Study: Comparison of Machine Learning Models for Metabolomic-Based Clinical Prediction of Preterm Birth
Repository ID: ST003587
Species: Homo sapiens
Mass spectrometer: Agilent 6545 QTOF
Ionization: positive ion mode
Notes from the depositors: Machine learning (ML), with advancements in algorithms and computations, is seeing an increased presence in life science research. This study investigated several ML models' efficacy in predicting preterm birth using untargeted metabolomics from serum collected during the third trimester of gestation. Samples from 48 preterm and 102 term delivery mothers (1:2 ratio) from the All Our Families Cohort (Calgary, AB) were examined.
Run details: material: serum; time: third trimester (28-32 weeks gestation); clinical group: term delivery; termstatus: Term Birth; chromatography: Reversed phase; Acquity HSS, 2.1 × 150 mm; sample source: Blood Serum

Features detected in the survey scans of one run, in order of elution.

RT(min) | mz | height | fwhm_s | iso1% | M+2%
1.27 | 277.088 | 8.7e2 | 4 | - | -
1.27 | 253.117 | 8.3e2 | 5 | - | -
1.27 | 149.010 | 8.3e2 | 5 | - | -
1.27 | 103.054 | 7.8e2 | 3 | - | -
1.27 | 318.078 | 7.7e2 | 4 | - | -
1.27 | 272.110 | 7.6e2 | 4 | - | -
1.27 | 204.086 | 7.4e2 | 3 | - | -
1.27 | 77.038 | 7.1e2 | 3 | - | -
1.27 | 309.164 | 6.8e2 | 2 | - | -
1.27 | 340.148 | 6.7e2 | 3 | - | -
1.27 | 157.097 | 6.6e2 | 4 | - | -
1.27 | 161.070 | 6.5e2 | 6 | - | -
1.28 | 160.107 | 4.0e3 | 5 | - | -
1.28 | 241.154 | 2.6e3 | 6 | 20 | -
1.28 | 244.124 | 2.1e3 | 3 | - | -
1.28 | 226.107 | 1.8e3 | 3 | - | -
1.28 | 214.106 | 1.7e3 | 4 | - | -
1.28 | 247.078 | 1.7e3 | 8 | - | -
1.28 | 198.112 | 1.6e3 | 4 | - | -
1.28 | 305.082 | 1.6e3 | 4 | 21 | -
1.28 | 156.101 | 1.3e3 | 4 | - | -
1.28 | 184.058 | 1.3e3 | 8 | - | -
1.28 | 219.017 | 1.0e3 | 5 | - | -
1.28 | 275.072 | 9.5e2 | 4 | - | -
1.28 | 405.025 | 9.0e2 | 4 | - | -
1.28 | 269.110 | 9.0e2 | 4 | - | -
1.28 | 250.127 | 8.4e2 | 3 | - | -
1.28 | 228.122 | 7.4e2 | 3 | - | -
1.28 | 263.109 | 7.3e2 | 5 | - | -
1.28 | 287.649 | 7.1e2 | 5 | - | -
1.28 | 94.040 | 7.1e2 | 3 | - | -
1.28 | 246.133 | 6.8e2 | 3 | - | -
1.28 | 260.042 | 6.6e2 | 5 | - | -
1.28 | 130.525 | 6.5e2 | 5 | - | -
1.28 | 152.007 | 6.4e2 | 4 | - | -
1.28 | 104.070 | 6.4e2 | 6 | - | -
1.28 | 168.101 | 6.3e2 | 5 | - | -
1.28 | 248.148 | 6.3e2 | 4 | - | -
1.28 | 125.071 | 6.1e2 | 5 | - | -
1.28 | 289.088 | 2.3e3 | 6 | 18 | -
